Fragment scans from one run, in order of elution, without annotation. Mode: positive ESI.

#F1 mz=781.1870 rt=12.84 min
M/Z	I(rel)
223.0564	0.04
224.0646	0.03
275.8854	0.05
284.8089	0.04
346.9675	0.03
372.1107	0.05
693.9934	0.04
778.2330	0.04
779.5273	0.05
781.1880	1.00

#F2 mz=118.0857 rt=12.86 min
M/Z	I(rel)
76.9331	0.05
99.0081	0.06
118.0846	1.00

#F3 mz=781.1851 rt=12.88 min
M/Z	I(rel)
90.0339	0.07
371.0976	0.08
399.9179	0.10
424.7761	0.07
446.0954	0.07
693.9903	0.15
741.0557	0.07
778.0985	0.07
779.5163	0.11
781.1913	1.00

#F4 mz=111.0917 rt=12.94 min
M/Z	I(rel)
88.0039	0.14
88.9998	0.12
97.0099	1.00
100.0110	0.58
106.0153	0.94
109.0219	0.46
111.0910	0.76

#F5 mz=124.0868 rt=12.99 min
M/Z	I(rel)
123.0914	0.14
123.9078	0.01
123.9634	0.01
124.0419	0.04
124.0867	1.00
124.1192	0.02

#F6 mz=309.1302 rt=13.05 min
M/Z	I(rel)
80.9487	0.69
90.9335	1.00
108.0446	0.74
125.0185	0.83
140.9024	0.80
184.8901	0.63
227.1088	0.71
270.9249	0.66
280.8928	0.63
307.1882	0.74

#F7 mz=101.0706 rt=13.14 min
M/Z	I(rel)
83.0850	0.02
101.0711	1.00

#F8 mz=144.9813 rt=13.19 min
M/Z	I(rel)
102.1015	0.05
104.0747	0.07
117.9730	0.06
121.9662	1.00
131.9638	0.11
144.9836	0.68

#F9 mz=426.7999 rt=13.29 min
M/Z	I(rel)
90.9755	1.00
161.1306	0.11
215.0371	0.10
258.9016	0.14
284.8217	0.10
371.1542	0.11
374.8855	0.12
425.1214	0.13
425.1523	0.11
425.2911	0.11

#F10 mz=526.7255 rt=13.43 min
M/Z	I(rel)
190.9024	1.00
191.8987	0.21
208.9111	0.49
216.9229	0.12
324.8128	0.14
357.1673	0.16
460.0376	0.14
472.3596	0.12
523.4753	0.11
524.6259	0.12

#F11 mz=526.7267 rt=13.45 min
M/Z	I(rel)
188.9066	0.12
190.9027	1.00
191.2009	0.10
191.8987	0.24
192.8957	0.10
198.9223	0.08
225.0657	0.07
226.9545	0.16
324.8854	0.10
524.3210	0.09

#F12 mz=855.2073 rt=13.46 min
M/Z	I(rel)
285.0096	0.03
352.8984	0.04
355.0641	0.07
371.1037	0.05
495.0323	0.04
520.1337	0.04
552.7642	0.04
665.7440	0.04
853.2322	0.04
855.2056	1.00

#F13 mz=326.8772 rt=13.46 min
M/Z	I(rel)
90.9763	1.00
158.9631	0.48
161.0197	0.19
235.8951	0.16
245.0716	0.12
251.9048	0.12
261.8961	0.22
284.8089	0.25
324.8521	0.19
325.1450	0.13

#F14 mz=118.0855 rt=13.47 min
M/Z	I(rel)
115.9619	0.07
118.0852	1.00

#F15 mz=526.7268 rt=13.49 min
M/Z	I(rel)
188.0387	0.08
190.9023	1.00
191.9002	0.11
193.9061	0.09
208.9100	0.23
209.9084	0.10
329.2123	0.09
358.8272	0.09
359.8234	0.11
524.5886	0.10

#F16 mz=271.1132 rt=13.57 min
M/Z	I(rel)
134.0191	0.08
135.0027	0.17
253.1177	0.05
271.1157	1.00

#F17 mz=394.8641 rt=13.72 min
M/Z	I(rel)
90.9774	0.15
158.9648	0.48
161.0156	0.11
191.0209	0.11
226.9514	1.00
311.1262	0.10
325.2141	0.09
357.1610	0.09
389.9771	0.09
393.2932	0.25

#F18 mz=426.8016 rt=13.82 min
M/Z	I(rel)
90.9766	1.00
95.0610	0.20
101.0734	0.17
158.9475	0.12
184.8884	0.12
258.8835	0.20
258.9235	0.27
339.1149	0.18
385.2359	0.24
425.2892	0.24

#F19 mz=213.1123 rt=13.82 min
M/Z	I(rel)
130.0601	0.09
133.0729	0.07
169.0610	0.07
175.1086	0.12
211.1642	0.10
213.1113	1.00

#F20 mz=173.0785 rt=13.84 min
M/Z	I(rel)
130.0636	0.12
173.0779	1.00

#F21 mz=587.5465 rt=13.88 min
M/Z	I(rel)
80.9437	0.02
204.1090	0.02
284.0100	0.02
352.9012	0.03
361.1489	0.02
391.0256	0.02
534.3376	0.02
585.2431	0.02
585.4576	0.02
587.5461	1.00

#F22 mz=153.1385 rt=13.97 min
M/Z	I(rel)
152.0804	0.14
153.1097	0.18
153.1378	1.00

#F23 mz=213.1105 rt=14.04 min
M/Z	I(rel)
145.0419	0.09
181.0245	0.09
197.1064	0.11
213.1101	1.00

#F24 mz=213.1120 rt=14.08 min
M/Z	I(rel)
101.0603	0.04
130.0838	0.08
148.9775	0.08
198.1130	0.14
213.1122	1.00

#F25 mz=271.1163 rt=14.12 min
M/Z	I(rel)
131.0850	0.08
134.0197	0.09
135.0019	0.18
160.9879	0.11
186.8930	0.11
190.9042	0.06
211.1210	0.09
230.1434	0.14
232.0628	0.07
271.1182	1.00

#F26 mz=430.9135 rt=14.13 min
M/Z	I(rel)
128.9582	0.11
158.9602	0.08
226.9516	1.00
227.9591	0.14
362.9231	0.09
363.2876	0.09
384.8724	0.09
428.2447	0.10
428.3150	0.09
429.2459	0.10

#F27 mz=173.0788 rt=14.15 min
M/Z	I(rel)
90.9721	0.07
130.0641	0.23
150.9807	0.07
156.0955	0.07
173.0789	1.00

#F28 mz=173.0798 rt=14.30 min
M/Z	I(rel)
130.0654	0.17
173.0791	1.00

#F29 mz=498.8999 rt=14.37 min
M/Z	I(rel)
90.9786	0.23
158.9615	0.38
226.9517	1.00
296.9886	0.12
339.0127	0.12
362.9176	0.22
368.9892	0.12
388.8333	0.12
479.2655	0.15
495.9751	0.13

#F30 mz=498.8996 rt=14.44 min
M/Z	I(rel)
158.9652	0.46
161.0202	0.11
162.9996	0.08
184.8800	0.11
226.9510	1.00
252.8714	0.12
294.9375	0.22
362.7825	0.09
362.9133	0.10
362.9522	0.11

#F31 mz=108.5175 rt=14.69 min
M/Z	I(rel)
84.0753	0.08
88.0104	0.06
89.0201	0.06
92.9479	0.13
97.0088	0.16
97.9484	0.07
98.0139	1.00
99.1056	0.08
100.9868	0.04
106.0152	0.40

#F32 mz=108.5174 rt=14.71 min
M/Z	I(rel)
86.0070	0.27
87.0046	0.17
88.0032	0.17
89.0014	0.11
90.0971	0.11
96.0107	0.11
97.0087	0.40
98.0124	1.00
106.0146	0.31
107.0146	0.11

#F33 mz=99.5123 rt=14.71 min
M/Z	I(rel)
78.9983	0.06
88.0040	0.45
89.0006	0.08
97.0094	1.00
98.0072	0.21

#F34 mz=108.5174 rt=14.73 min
M/Z	I(rel)
86.0068	0.11
87.0051	0.13
88.0041	0.08
89.0073	0.05
90.9459	0.04
96.0083	0.30
97.0103	0.16
98.0135	1.00
106.0130	0.04
107.0169	0.12

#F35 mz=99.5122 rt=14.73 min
M/Z	I(rel)
78.9973	0.07
87.0041	0.20
88.0040	0.51
89.0012	0.04
96.0088	0.18
97.0093	1.00
98.0071	0.19

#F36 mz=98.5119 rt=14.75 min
M/Z	I(rel)
77.9989	0.14
86.0059	0.10
87.0037	1.00
88.0036	0.13
95.0116	0.04
96.0090	0.92
97.0091	0.37

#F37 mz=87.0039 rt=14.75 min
M/Z	I(rel)
77.9972	0.12
82.9949	0.08
87.0045	1.00

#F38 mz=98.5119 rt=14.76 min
M/Z	I(rel)
77.9988	0.11
87.0037	1.00
88.0041	0.05
90.9468	0.04
95.0120	0.05
96.0089	0.89
97.0098	0.14

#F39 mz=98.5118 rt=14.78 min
M/Z	I(rel)
77.9988	0.11
87.0038	1.00
90.9475	0.05
95.0114	0.05
96.0089	0.91
97.0092	0.13

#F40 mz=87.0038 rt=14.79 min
M/Z	I(rel)
76.9998	0.18
87.0054	1.00

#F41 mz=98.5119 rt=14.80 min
M/Z	I(rel)
77.9987	0.09
87.0039	1.00
96.0091	0.75
97.0098	0.07

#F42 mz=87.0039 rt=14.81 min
M/Z	I(rel)
74.9364	0.13
77.0020	0.14
77.9990	0.10
87.0047	1.00

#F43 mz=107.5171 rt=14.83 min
M/Z	I(rel)
77.0015	0.14
86.0065	1.00
88.9521	0.07
95.0101	0.36
96.0081	0.22
96.9393	0.07
98.0141	0.12
99.0196	0.10
100.0123	0.09
103.9583	0.07

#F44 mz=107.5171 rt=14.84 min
M/Z	I(rel)
77.0000	0.09
86.0046	1.00
87.0035	0.24
88.9513	0.13
95.0115	0.22
96.0072	0.18
96.9542	0.08
97.9477	0.14
98.0124	0.10
99.0183	0.15

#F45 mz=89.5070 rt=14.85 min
M/Z	I(rel)
77.9986	0.09
86.0065	0.06
87.0038	1.00

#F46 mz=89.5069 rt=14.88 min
M/Z	I(rel)
77.9982	0.05
87.0038	1.00

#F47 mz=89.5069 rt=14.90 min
M/Z	I(rel)
77.9989	0.06
87.0040	1.00

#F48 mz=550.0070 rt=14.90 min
M/Z	I(rel)
115.9592	0.18
133.9700	0.19
151.9816	0.08
525.9901	0.05
526.9342	0.05
526.9921	1.00
527.4950	0.26
527.9919	0.07
536.9932	0.10
538.5021	0.18

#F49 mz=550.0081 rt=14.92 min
M/Z	I(rel)
115.9604	0.19
133.9700	0.17
247.9343	0.05
525.9936	0.08
526.9915	1.00
527.4893	0.14
527.9883	0.17
536.9991	0.09
537.9979	0.07
539.5005	0.05

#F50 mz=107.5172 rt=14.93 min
M/Z	I(rel)
75.0044	0.19
77.0024	0.25
86.0065	1.00
86.9739	0.14
87.0031	0.16
93.0200	0.40
96.0097	0.23
100.9935	0.14
105.0308	0.20
106.0122	0.18

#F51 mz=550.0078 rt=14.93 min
M/Z	I(rel)
113.9625	0.11
115.9593	0.24
133.9702	0.40
247.9339	0.11
321.9280	0.08
526.0001	0.14
526.9919	1.00
527.4926	0.26
527.9966	0.16
538.4965	0.18

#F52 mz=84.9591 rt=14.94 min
M/Z	I(rel)
84.9580	1.00

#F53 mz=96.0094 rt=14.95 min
M/Z	I(rel)
86.0059	0.24
87.0039	1.00
90.9471	0.28
96.0091	0.56

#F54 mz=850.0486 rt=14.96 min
M/Z	I(rel)
232.9191	0.07
236.9620	0.10
245.9379	0.08
431.9512	0.13
543.9468	0.09
563.9731	0.07
675.9858	0.20
808.0028	1.00
808.9958	0.32
850.0446	0.77

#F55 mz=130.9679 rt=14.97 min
M/Z	I(rel)
86.0943	0.20
90.9481	0.64
97.0102	0.47
98.0079	0.15
100.9429	0.20
106.9917	0.15
111.9702	0.40
113.9655	1.00
116.9723	0.22
128.9520	0.30

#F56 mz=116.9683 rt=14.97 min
M/Z	I(rel)
74.9363	0.85
76.9305	0.20
91.0554	0.19
91.9481	0.61
92.9457	0.33
100.9402	0.30
104.0152	0.27
113.9650	0.67
114.9698	0.41
116.9711	1.00

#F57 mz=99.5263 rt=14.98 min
M/Z	I(rel)
77.9983	0.08
87.0040	1.00
88.0046	0.06
90.9476	0.13
96.0096	0.52
97.0105	0.14
98.0070	0.06

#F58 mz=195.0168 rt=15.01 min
M/Z	I(rel)
77.0326	0.26
132.9598	0.29
135.0511	0.30
135.9399	0.24
148.9865	0.25
155.9747	0.34
164.9833	0.35
170.9783	0.21
172.9820	0.24
173.9870	1.00

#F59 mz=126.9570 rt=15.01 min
M/Z	I(rel)
84.9616	1.00
85.9433	0.10
88.9522	0.09
102.9502	0.29
102.9726	0.26
108.0441	0.20
112.9669	0.14
116.9733	0.51
117.9321	0.10
119.9579	0.23

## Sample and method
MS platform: maXis
Sample: method: reverse phase C18, ESI positive, maXis Impact HD; run type: blank
Title: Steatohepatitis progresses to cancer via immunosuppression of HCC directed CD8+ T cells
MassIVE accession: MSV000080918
